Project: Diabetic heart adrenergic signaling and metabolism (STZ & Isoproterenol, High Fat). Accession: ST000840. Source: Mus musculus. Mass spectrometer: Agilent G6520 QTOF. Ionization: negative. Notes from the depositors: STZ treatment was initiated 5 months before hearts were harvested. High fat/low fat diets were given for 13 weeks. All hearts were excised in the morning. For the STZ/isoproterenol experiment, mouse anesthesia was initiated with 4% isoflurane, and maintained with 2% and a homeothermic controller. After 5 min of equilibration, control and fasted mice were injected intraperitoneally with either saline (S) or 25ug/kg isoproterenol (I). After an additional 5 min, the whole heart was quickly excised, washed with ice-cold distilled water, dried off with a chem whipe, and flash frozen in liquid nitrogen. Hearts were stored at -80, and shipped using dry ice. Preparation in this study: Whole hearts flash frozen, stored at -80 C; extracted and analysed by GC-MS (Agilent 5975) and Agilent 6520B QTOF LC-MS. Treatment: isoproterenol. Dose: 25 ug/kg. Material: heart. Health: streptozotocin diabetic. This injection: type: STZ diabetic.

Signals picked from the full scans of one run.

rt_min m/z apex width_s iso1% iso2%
2.45 550.291 3.6e3 6 - -
2.45 460.236 3.1e3 8 - -
2.45 297.229 2.4e3 6 - -
2.45 786.501 2.1e3 9 - -
2.45 1100.608 2.1e3 7 - -
2.45 489.209 2.1e3 7 - -
2.45 419.239 1.9e3 7 - -
2.45 295.212 1.8e3 6 - -
2.45 493.188 1.6e3 11 - -
2.45 820.562 1.5e3 17 - -
2.45 271.214 1.5e3 7 - -
2.45 966.548 1.4e3 6 66 56
2.45 299.242 1.4e3 5 - -
2.45 462.254 1.2e3 7 - -
2.45 632.331 1.2e3 7 - -
2.45 145.004 1.0e3 13 - -
2.45 595.342 8.3e2 6 - -
2.47 507.303 4.2e3 9 - -
2.47 928.535 3.7e3 7 49 -
2.47 1105.695 3.6e3 6 57 26
2.47 596.358 3.0e3 9 - -
2.47 952.531 2.8e3 6 57 -
2.47 958.575 2.7e3 6 55 -
2.47 1075.630 2.7e3 4 - -
2.47 930.547 2.6e3 7 46 -
2.47 1051.608 2.6e3 8 - -
2.47 393.224 2.3e3 6 - -
2.47 296.066 2.2e3 8 - -
2.47 1102.649 2.1e3 6 - -
2.47 1103.666 2.0e3 5 55 -
2.47 957.563 1.7e3 8 - -
2.47 678.326 1.6e3 8 - -
2.47 608.356 1.6e3 6 56 -
2.47 888.534 1.4e3 7 - -
2.47 78.953 1.4e3 7 - -
2.47 571.318 1.4e3 7 - -
2.47 546.292 1.2e3 13 - -
2.47 944.564 9.6e2 6 - -
2.47 916.560 9.1e2 4 - -
2.48 180.008 4.1e3 8 - -
